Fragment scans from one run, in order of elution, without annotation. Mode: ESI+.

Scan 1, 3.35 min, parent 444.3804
59.0622(25) 105.0346(4) 185.1136(2) 211.0896(3) 212.0934(15) 234.1819(5) 309.2169(2) 310.2079(3) 310.2165(5) 311.2944(14) 318.1255(3) 323.2274(3) 324.2246(10) 384.2448(4) 395.3168(4) 400.1766(3) 427.3611(3) 444.3831(100)

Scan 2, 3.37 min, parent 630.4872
88.1121(8) 119.0814(1) 285.1729(2) 286.1702(3) 336.2825(3) 387.2745(6) 413.2755(1) 413.3204(24) 455.3349(2) 483.3619(2) 483.3852(1) 525.3807(11) 543.3810(8) 543.4018(2) 560.4077(2) 570.2738(6) 613.3823(2) 630.4802(100)

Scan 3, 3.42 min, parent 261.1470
95.0847(17) 98.9746(100) 99.9805(17) 140.0032(31) 141.0002(26) 158.9954(5) 159.0340(19) 159.9972(5) 160.0347(5) 200.0535(18) 201.0589(18) 244.1527(54)

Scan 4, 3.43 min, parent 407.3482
129.0480(2) 129.0999(7) 286.9690(1) 298.0934(2) 347.2675(1) 347.2997(2) 407.3458(100)

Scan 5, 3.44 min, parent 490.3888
55.0545(1) 83.0862(2) 100.1123(42) 149.0211(3) 267.1327(1) 313.2791(4) 391.2794(8) 430.2622(2) 455.3358(11) 455.3587(4) 455.4181(3) 473.3162(9) 488.8376(1) 490.3870(100)

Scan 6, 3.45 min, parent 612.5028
89.0569(4) 133.0842(8) 265.1617(1) 371.2322(2) 457.0073(9) 487.0430(2) 487.0595(9) 493.2647(3) 577.4540(3) 577.4998(2) 595.4600(5) 595.4803(19) 612.5012(100)

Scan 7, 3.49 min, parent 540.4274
165.0911(8) 189.0861(3) 191.1059(20) 207.0992(2) 209.1151(3) 211.0980(5) 217.0864(3) 235.0959(6) 253.1072(26) 262.1120(3) 271.1197(7) 461.3974(3) 505.3863(5) 510.2968(5) 523.2904(8) 523.4007(46) 523.4323(6) 540.4296(100)

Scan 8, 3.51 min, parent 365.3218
59.0620(1) 95.0830(1) 142.0775(1) 149.0196(2) 157.0998(6) 159.1162(4) 161.0444(1) 185.1341(1) 203.0552(1) 229.1104(2) 297.1710(3) 304.9827(1) 320.2951(6) 336.3271(2) 347.2931(1) 347.3067(1) 348.3058(1) 365.3220(100)

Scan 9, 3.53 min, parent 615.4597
89.0611(4) 133.0836(2) 177.1093(2) 221.1315(1) 221.1480(1) 337.1024(1) 341.3243(1) 341.3478(1) 355.7948(1) 383.2332(1) 413.2543(3) 480.8109(3) 495.2464(1) 557.3586(1) 598.4598(2) 606.9443(12) 607.4626(3) 615.4547(100)

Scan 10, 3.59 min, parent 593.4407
89.0602(2) 133.0852(3) 177.1103(3) 221.1366(1) 265.1705(1) 341.3379(1) 353.2205(1) 385.3658(2) 413.2652(1) 450.2727(2) 458.7840(1) 533.2307(1) 575.5296(2) 576.4169(1) 576.4384(1) 584.9261(15) 585.4305(3) 593.4396(100)

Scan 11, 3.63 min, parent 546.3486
119.0473(1) 137.0590(24) 217.0150(10) 291.2259(1) 493.4548(1) 511.3560(1) 511.4014(1) 511.4698(2) 529.3198(6) 529.3698(3) 544.6245(1) 546.3500(100)

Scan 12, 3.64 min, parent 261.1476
86.0697(12) 98.9771(100) 99.9774(30) 140.0036(40) 141.0050(25) 141.0381(49) 158.9968(32) 159.0339(73) 160.0117(16) 163.1432(22) 184.1062(12) 201.0752(18) 222.9053(32) 227.1886(32) 243.1775(27) 244.1678(20) 249.8319(13)

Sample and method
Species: Aedes albopictus
Study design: Aedes albopictus were reared under short-day (diapause-inducing) or long-day (diapause-averting) photoperiod. Eggs were snap-frozen 11 days after oviposition. The study compares metabolomic and lipidomic profiles of diapausing and non-diapausing eggs.
Sample: time: 11 days post-oviposition; method: QTOF positive mode; material: eggs; treatment: short day photoperiod (8h light:16h dark), diapause
Title: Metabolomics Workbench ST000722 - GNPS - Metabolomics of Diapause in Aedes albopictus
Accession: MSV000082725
